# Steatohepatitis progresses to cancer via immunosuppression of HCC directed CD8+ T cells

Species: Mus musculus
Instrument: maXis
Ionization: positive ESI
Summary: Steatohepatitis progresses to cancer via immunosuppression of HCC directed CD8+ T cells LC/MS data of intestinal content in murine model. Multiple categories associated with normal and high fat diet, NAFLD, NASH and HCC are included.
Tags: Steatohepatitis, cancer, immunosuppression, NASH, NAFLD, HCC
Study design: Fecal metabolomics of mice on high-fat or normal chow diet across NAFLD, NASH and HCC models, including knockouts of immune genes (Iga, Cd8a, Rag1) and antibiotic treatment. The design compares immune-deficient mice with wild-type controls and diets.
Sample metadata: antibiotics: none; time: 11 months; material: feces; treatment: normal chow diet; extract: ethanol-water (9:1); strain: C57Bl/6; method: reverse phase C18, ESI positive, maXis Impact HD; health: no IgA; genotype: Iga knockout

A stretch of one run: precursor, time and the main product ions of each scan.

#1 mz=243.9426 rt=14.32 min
strong (>30%): 242.2850
medium (5-30%): 90.9696 124.9791 147.0804 176.0714 229.0957 242.1195

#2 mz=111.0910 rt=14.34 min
strong (>30%): 111.0903
medium (5-30%): 97.0098 109.0158
weak (<5%): 88.9992

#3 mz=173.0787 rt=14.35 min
strong (>30%): 173.0800
medium (5-30%): 128.9576 154.9208 159.0662

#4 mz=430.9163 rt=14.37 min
strong (>30%): 226.9499
medium (5-30%): 90.9737 101.0694 158.9669 161.0135 162.0277 203.0551 262.9457 264.1683 283.1269 296.0220 296.9764 304.9398 312.7825 428.3215 429.1613 429.2223 429.2700 429.3173
weak (<5%): 315.9707

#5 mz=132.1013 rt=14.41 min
strong (>30%): 86.0947 132.0999
medium (5-30%): 87.0985 88.0033 90.9739 97.0073 111.0202 121.0238

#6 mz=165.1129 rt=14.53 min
strong (>30%): 165.1167
medium (5-30%): 80.9458 83.0564 115.0591 124.0845 133.9664

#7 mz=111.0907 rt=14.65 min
strong (>30%): 88.0024 97.0070 98.0062 106.0148 109.0178 111.0881
medium (5-30%): 83.9954 85.0399 88.0341 89.0021 96.9055 97.0736 98.8677 100.0142 101.0129 101.9471 107.0138
weak (<5%): 78.9958 100.1232

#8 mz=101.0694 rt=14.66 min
strong (>30%): 98.0053 101.0695
medium (5-30%): 86.9982 88.9999 89.9983 97.0080
weak (<5%): 94.9423 97.0312

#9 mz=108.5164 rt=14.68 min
strong (>30%): 98.0125
medium (5-30%): 85.0029 86.0066 87.0014 88.0012 96.0078 96.9768 97.0079 100.0112

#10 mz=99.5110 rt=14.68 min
strong (>30%): 88.0022 97.0080
medium (5-30%): 78.0013 79.9913 87.0052 88.9991 93.0013 93.9544 96.0072 98.0074
weak (<5%): 78.9968 92.9480

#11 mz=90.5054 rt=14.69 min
strong (>30%): 87.0022 88.0029
medium (5-30%): 77.9826 77.9988 78.9949 88.0191 88.9998
weak (<5%): 84.9972

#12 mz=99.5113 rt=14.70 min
strong (>30%): 88.0019 97.0082
medium (5-30%): 78.9990 87.0030 96.0081 98.0070
